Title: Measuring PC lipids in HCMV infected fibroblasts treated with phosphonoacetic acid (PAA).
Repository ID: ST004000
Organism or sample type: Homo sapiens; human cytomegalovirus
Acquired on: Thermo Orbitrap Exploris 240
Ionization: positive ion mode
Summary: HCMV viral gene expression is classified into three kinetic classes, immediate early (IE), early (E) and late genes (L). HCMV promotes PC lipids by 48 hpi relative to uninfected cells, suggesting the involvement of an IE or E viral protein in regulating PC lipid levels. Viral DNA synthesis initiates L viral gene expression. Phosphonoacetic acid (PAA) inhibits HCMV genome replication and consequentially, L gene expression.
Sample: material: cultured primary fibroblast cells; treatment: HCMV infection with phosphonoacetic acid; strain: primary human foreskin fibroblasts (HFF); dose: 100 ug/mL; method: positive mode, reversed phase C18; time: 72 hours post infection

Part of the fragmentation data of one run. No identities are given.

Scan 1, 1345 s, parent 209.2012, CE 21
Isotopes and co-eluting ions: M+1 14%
209.2011 100
203.0850 3
149.0233 2
74.9910 1

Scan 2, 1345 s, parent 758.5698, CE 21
758.5682 51
503.1072 32
429.0880 48
415.0371 45
359.0279 46
355.0697 41
299.0616 100
281.0509 53
184.0733 44
149.0446 43

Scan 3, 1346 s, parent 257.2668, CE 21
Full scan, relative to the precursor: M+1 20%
257.2669 100
196.0055 3
195.0125 4
163.8514 3
85.8660 2
70.9480 2
66.9194 3

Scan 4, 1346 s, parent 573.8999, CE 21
334.0674 100
177.0795 85
152.9553 85
111.1061 96
109.0508 98
97.8966 89

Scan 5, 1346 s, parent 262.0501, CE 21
164.9207 100
68.9068 40
64.0105 32
62.0113 34
57.0571 26

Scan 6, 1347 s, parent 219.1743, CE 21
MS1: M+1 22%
219.1742 100
203.0854 20
158.8209 4
145.0698 4
78.0919 4
70.9680 4
54.0356 4

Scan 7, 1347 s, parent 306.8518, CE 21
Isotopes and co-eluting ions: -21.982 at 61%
306.8513 100
207.0743 10
164.9203 73
79.8693 9

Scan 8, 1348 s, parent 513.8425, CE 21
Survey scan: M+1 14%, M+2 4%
456.2871 91
380.3828 83
364.1988 100
193.9634 89
162.8229 81
118.0934 95

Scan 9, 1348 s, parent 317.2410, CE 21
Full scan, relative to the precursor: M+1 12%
314.3650 21
120.0041 17
102.1276 100

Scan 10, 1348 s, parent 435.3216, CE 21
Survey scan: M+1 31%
414.7016 93
310.6660 100
189.9395 86
110.8730 80

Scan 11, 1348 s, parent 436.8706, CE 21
300.8950 33
239.8430 18
225.2691 17
203.0860 100
164.9206 88
163.8960 15
156.2041 16
137.0591 17

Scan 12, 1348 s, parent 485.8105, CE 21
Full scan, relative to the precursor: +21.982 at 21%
471.7947 94
369.4221 92
363.7905 100
288.1563 87
248.9724 68
170.1156 74
143.9442 66

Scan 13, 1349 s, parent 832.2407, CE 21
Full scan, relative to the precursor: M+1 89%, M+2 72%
832.2394 100
590.1434 6
436.0867 6
359.0280 8
355.0701 55
325.3846 6
310.3051 6
299.0616 16
281.0518 11
221.0842 14

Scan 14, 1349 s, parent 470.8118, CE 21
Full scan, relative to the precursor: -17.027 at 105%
221.8956 100
175.0513 83
158.9928 74
130.8499 83
60.0438 79
54.0409 85
53.0131 82

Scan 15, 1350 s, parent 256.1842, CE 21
256.1840 100
194.0092 9
125.1074 1

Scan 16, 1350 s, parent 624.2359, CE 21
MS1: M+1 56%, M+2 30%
624.2338 100
525.1592 47
395.6755 50
295.1048 52
239.0952 48
225.0414 52
221.0843 77
186.8590 40
130.0939 41
84.0277 40

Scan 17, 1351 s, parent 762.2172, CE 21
762.2153 39
611.6282 6
577.5156 14
516.7072 7
332.0080 7
266.2808 7
240.0826 7
203.0855 41
185.0770 7
184.0732 100

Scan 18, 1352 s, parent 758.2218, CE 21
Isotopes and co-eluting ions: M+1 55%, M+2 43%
758.2215 100
503.1060 10
429.0892 9
415.0364 10
359.0282 18
355.0704 12
299.0616 25
239.0947 6
184.0732 30
149.0448 8

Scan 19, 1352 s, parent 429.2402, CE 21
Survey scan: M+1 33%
429.2394 100
359.0282 23

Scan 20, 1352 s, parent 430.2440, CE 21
430.2435 59
383.9088 14
339.1783 13
327.3213 13
254.8547 14
202.0781 100
162.9776 14
158.9640 34
62.9799 13

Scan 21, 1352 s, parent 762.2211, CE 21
762.2233 35
600.6162 7
577.5158 13
383.3359 8
338.8292 7
202.0781 36
185.0767 8
184.0733 100
117.0477 7
114.0185 7

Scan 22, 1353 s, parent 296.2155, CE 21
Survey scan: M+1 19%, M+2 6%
296.2154 100
235.8506 2
207.1856 46
202.0777 16
125.1073 25
116.0222 2
90.9766 7

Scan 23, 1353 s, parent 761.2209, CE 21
761.2197 13
202.0776 7
185.0768 4
184.0732 100

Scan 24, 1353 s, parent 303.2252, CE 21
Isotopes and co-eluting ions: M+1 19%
282.9193 16
259.7184 16
202.0776 100
102.1278 65

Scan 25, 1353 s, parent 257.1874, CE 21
257.1875 100
202.0776 24
195.0125 8
146.1732 3
141.1213 4
57.0385 4

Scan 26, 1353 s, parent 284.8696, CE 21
284.8688 21
243.1069 22
203.0849 17
202.0777 100
164.9206 82
129.9117 12

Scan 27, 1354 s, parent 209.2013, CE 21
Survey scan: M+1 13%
209.2011 100
203.0835 1
202.0775 5
195.1821 1
149.0232 2
81.9181 1
57.0144 1

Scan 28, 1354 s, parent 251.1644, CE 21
251.1638 100
223.0752 14
215.8478 11
203.0855 15
202.0776 93

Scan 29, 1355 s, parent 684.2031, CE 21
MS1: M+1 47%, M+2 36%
684.2023 100
641.0618 4
429.0888 33
359.0281 21
355.0691 29
341.0180 14
325.1374 5
281.0511 6
221.0843 6
73.0468 11

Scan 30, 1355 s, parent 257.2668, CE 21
257.2668 100
231.9210 3
196.0049 4
195.0131 5
103.0802 2
91.0009 3
50.9681 2

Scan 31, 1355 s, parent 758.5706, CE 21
758.5686 65
503.1061 27
429.0880 24
415.0360 25
359.0280 35
355.0703 30
299.0617 58
281.0510 30
184.0734 100
149.0448 20

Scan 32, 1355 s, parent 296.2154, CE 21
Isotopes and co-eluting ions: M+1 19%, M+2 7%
208.1889 100
207.1850 40
201.9440 32
166.9243 33
153.9814 36
125.1070 57
116.0742 32
107.9256 37
91.0143 31

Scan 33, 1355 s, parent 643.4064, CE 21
643.4064 100
350.9444 37
322.1498 36
254.2477 38
108.0698 39
101.0433 34
69.0627 37

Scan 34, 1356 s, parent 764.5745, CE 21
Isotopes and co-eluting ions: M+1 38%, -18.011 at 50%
764.5676 25
751.8801 22
456.7271 18
232.8930 21
107.9019 16
102.1278 100

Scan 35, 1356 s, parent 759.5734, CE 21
759.5710 38
504.1079 23
429.0887 23
415.0355 23
359.0280 41
300.0630 47
299.0619 80
281.0516 35
184.0732 100
149.0448 27

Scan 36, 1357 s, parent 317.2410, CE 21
258.2793 17
200.7977 18
193.2444 17
180.8943 20
147.1519 15
102.1278 100
67.9300 15

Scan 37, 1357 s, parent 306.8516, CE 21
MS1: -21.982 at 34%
306.8515 100
203.0853 81
181.8447 12
164.9207 66
96.0039 12
65.0826 12
64.0008 14

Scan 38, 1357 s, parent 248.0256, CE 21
248.0256 100
174.9729 25
120.7293 7
110.3211 6
100.0090 7
88.8015 7
74.8624 6
52.6212 7
51.7755 7

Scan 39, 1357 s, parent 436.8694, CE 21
341.0647 45
304.1030 44
269.9463 40
259.8190 44
234.0273 44
164.9211 100
131.9696 41
106.0775 40
84.8706 40
80.0220 40

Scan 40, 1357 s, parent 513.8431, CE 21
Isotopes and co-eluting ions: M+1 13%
343.6844 79
339.9557 76
312.7151 100
294.0883 83
127.1611 72
127.0667 82
105.9155 80
66.0536 70

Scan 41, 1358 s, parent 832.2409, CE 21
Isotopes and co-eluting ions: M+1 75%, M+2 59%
832.2404 100
728.3319 7
415.0363 11
359.0287 7
355.0698 59
299.0628 16
281.0519 7
239.0951 11
221.0846 14
149.0452 7

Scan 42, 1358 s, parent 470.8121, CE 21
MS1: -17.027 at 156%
409.9868 100
361.2993 83
275.3155 91
215.1781 94

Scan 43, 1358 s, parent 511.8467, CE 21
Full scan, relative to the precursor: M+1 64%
502.8126 100
367.0268 68
348.1845 69
331.8287 73
180.9166 73
141.9597 64
131.9488 63
78.0267 65
71.9551 69
66.0190 70

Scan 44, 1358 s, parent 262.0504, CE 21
181.6014 97
143.4880 90
109.1105 93
69.3511 98
67.5191 100
55.0201 86

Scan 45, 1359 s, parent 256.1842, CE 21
256.1841 100
195.0126 1
194.0093 11
142.0329 1
123.0267 1
116.1404 1
103.0388 1
82.9942 1

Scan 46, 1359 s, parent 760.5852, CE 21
760.5856 77
505.1067 17
417.0347 14
359.0288 14
355.0707 17
301.0592 25
299.0622 41
281.0520 19
239.0954 12
184.0734 100

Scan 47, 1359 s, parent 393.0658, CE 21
338.1761 16
286.1023 15
236.9665 16
163.9401 14
150.0267 39
149.0235 100
88.1042 15

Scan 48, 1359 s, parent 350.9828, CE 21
325.0186 100
272.1537 74
177.1884 73
162.9718 69
92.0610 83

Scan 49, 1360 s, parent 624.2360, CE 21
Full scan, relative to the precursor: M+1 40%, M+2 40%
624.2375 55
504.0084 17
422.9485 15
418.9618 20
384.0927 18
369.1230 17
295.1038 25
263.7938 16
239.8552 17
203.0856 100

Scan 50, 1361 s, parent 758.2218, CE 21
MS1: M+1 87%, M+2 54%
758.2217 100
503.1061 12
429.0885 8
415.0368 14
359.0290 13
355.0697 10
299.0619 29
281.0518 10
184.0735 8
149.0451 8

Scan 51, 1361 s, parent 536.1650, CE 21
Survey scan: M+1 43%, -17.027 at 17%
536.1661 100
491.6874 37
489.4894 46
452.1762 42
357.9195 42
299.0625 76
234.1062 47
89.8829 35
84.9581 35
80.0266 40

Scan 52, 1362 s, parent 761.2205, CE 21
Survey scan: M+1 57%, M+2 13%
761.2194 86
637.0523 8
506.1044 9
300.0608 8
299.0622 12
281.0520 9
261.9023 7
219.0595 8
184.0733 100
149.0449 9

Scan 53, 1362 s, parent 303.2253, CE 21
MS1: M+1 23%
171.8658 23
158.2017 18
102.1276 100
94.0498 23

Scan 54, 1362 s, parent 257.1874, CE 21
257.1877 100
218.1008 4
196.0047 7
195.0130 12
77.0762 4

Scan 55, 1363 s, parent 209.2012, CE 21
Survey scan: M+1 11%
209.2010 100
149.0232 2
77.0993 1

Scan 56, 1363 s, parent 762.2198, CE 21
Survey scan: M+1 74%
762.2222 100
654.8263 17
584.9712 16
577.5178 25
460.5418 19
417.7955 20
189.0797 18
184.0733 62
80.0217 20

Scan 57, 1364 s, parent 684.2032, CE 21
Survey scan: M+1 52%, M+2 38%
684.2025 100
489.0547 5
429.0888 35
359.0283 27
355.0692 21
341.0180 18
285.0100 5
221.0844 9
149.0447 5
73.0468 10

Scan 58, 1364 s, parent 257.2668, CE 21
257.2670 100
197.0919 3
195.0123 4
123.0331 3
117.9722 3
85.0927 3
76.9582 4
60.9463 3

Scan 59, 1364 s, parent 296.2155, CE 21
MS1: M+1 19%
296.2155 100
207.1857 44
203.0856 14
147.9590 3
125.1072 20
103.0665 2
90.9766 10
74.8842 3
51.9380 3

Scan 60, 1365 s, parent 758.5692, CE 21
429.0884 38
415.0375 47
359.0291 60
355.0700 50
299.0618 100
281.0508 56
221.0842 28
202.0776 40
184.0732 31
149.0446 32

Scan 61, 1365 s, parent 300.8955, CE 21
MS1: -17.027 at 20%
203.0835 20
202.0776 100
166.2029 16
164.9209 70
149.0430 17
64.0438 19

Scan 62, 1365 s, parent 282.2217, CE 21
282.2216 100
203.0848 17
202.0779 83
90.9766 24

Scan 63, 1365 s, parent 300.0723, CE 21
300.0719 68
202.0777 100
194.0096 59
139.8454 16
127.1260 17
112.1439 16
72.9220 17

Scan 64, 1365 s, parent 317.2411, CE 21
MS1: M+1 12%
303.7911 15
266.1678 13
244.9484 14
240.1134 15
202.0776 100
180.8944 20
161.0193 15
102.1278 47
100.9494 15
67.9916 14

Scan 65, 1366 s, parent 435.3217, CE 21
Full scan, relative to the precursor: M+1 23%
341.0273 20
325.8536 18
202.0778 100
191.1197 17

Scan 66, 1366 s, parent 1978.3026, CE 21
790.5117 20
784.4205 21
560.3466 18
531.3112 19
438.8307 21
328.1444 20
254.1918 17
202.0774 100

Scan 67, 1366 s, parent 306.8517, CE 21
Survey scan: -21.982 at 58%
306.8526 100
286.2819 22
281.7221 21
202.0778 97
164.9205 87
112.0928 25

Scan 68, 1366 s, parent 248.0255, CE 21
248.0253 100
202.0775 46
174.9730 15
125.1134 8
105.9571 8
85.9769 7
85.0012 8
61.0868 6
55.9675 6

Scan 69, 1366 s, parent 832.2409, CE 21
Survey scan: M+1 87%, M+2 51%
832.2406 100
359.0280 9
355.0701 61
299.0620 16
239.0949 8
221.0849 16
203.0821 8
202.0771 27
143.1014 7
104.9842 9

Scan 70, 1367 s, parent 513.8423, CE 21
342.1674 24
268.8455 21
214.2264 24
208.7712 23
203.0852 26
202.0777 100
179.0468 26
144.1615 23

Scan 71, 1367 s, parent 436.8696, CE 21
436.8642 19
370.4434 16
320.1429 17
314.2689 13
203.0834 17
202.0776 100
164.9204 57
150.8620 16
71.1020 13
70.0695 18

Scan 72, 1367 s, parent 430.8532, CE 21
430.8544 17
379.0380 18
341.8801 17
336.8662 16
294.8798 22
286.3147 19
255.8842 18
203.0830 17
202.0776 100
158.9641 75

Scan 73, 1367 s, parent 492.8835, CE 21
203.0857 4
202.0782 16
158.9638 4
132.0645 3
122.1474 3
102.1276 100
91.0069 3
85.1012 3
68.0926 3

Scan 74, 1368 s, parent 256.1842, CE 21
256.1841 100
205.9111 1
199.1389 1
194.0093 12
128.9088 1
125.1071 1
90.9764 1

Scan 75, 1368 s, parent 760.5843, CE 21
760.5849 100
430.0881 31
429.0901 38
361.0259 33
359.0294 48
301.0588 54
299.0619 98
281.0508 64
184.0736 87
149.0451 38

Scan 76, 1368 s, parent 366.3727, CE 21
366.3717 100
349.3431 22
190.1686 22
170.1727 20
114.8825 23
90.9325 24
77.0900 21

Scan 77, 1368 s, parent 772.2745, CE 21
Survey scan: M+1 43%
772.2701 100
528.1626 61
393.0778 54
208.2170 54
137.9374 59
106.8593 59

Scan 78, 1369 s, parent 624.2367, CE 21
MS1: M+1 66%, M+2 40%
624.2371 100
577.8842 23
574.6431 28
523.0066 26
295.1031 61
283.3546 29
239.0955 40
171.0713 31
100.9801 26
70.0220 27

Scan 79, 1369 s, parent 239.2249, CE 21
102.1278 100
89.0599 43

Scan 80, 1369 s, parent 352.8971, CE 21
179.1113 55
140.1456 61
124.1103 51
93.1263 55
90.0788 60
80.9479 100
56.0335 58

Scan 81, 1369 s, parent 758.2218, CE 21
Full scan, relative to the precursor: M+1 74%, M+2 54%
758.2213 100
503.1064 12
429.0873 12
415.0358 11
359.0293 19
355.0697 11
299.0617 26
281.0515 11
221.0842 7
149.0448 9

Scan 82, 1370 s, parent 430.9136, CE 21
392.0636 24
280.0504 22
213.8661 22
202.0656 39
176.1196 25
164.9203 23
158.9643 100
135.1254 22
101.0821 22
98.9842 39

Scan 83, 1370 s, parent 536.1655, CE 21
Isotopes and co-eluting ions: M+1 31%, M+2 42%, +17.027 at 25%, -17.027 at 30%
536.1661 100
415.0378 37
310.7032 29
299.0615 50
119.9732 32
115.0930 34
99.9072 34
77.8830 31
63.9061 30

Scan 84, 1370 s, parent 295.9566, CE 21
207.1855 100
203.0850 39
125.1075 42
90.9767 23
56.9712 8

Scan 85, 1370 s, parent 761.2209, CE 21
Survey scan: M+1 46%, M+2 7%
761.2197 100
498.2534 10
433.2849 9
431.0848 11
352.8487 9
300.0615 10
281.0514 11
184.0733 50
106.0790 9
103.0558 9

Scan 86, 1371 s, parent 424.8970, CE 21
288.9208 29
228.1744 30
180.8759 28
158.9642 100
158.0105 29
86.0250 31

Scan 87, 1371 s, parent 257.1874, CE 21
257.1878 100
151.1712 4
130.9816 4
108.1072 4
75.0603 4

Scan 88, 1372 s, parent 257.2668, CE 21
257.2670 100
234.2102 4
207.2654 4
181.1932 4

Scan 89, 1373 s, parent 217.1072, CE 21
217.1060 100
173.0812 10
159.1977 7
155.0702 16

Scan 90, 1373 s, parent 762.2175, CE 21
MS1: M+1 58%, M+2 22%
762.2197 59
673.4453 13
480.1396 14
435.9831 14
421.6558 12
203.0850 100
184.0739 36

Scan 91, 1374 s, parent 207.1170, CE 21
207.1174 66
125.1074 100
99.0533 23

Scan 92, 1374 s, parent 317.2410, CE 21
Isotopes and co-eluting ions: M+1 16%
201.3195 20
171.6578 22
102.1276 100
89.6021 19
85.3130 21
80.3811 22
79.9594 20
50.9854 20

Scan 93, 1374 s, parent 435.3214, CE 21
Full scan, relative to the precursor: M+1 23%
433.1117 100
410.1538 99
251.7550 99
240.1083 91
88.0165 90

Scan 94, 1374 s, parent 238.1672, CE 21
238.1671 100
169.0691 8
132.0889 26
131.0855 20
64.9016 7

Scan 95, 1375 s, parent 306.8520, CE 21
306.8524 55
203.0858 100
164.9208 30
147.0151 19
100.0903 18
78.0817 15
67.9311 18

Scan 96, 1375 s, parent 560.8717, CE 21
236.9994 18
203.0855 100
167.1752 15
163.9475 16
160.8774 15
158.9642 22
152.0634 23
104.8970 16

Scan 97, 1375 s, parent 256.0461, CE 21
256.0461 100
202.0657 6
194.0094 57
60.9512 4

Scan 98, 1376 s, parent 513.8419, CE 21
385.8613 92
385.4062 89
372.0967 100
214.0182 99

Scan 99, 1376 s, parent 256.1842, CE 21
256.1842 100
203.0855 6
194.0091 13
149.9165 1
85.9249 1
65.0912 1
55.9646 1

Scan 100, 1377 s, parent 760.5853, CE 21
760.5812 41
505.1066 26
431.0869 21
415.0345 20
355.0701 21
301.0594 25
300.0617 19
299.0621 41
281.0514 21
184.0730 100
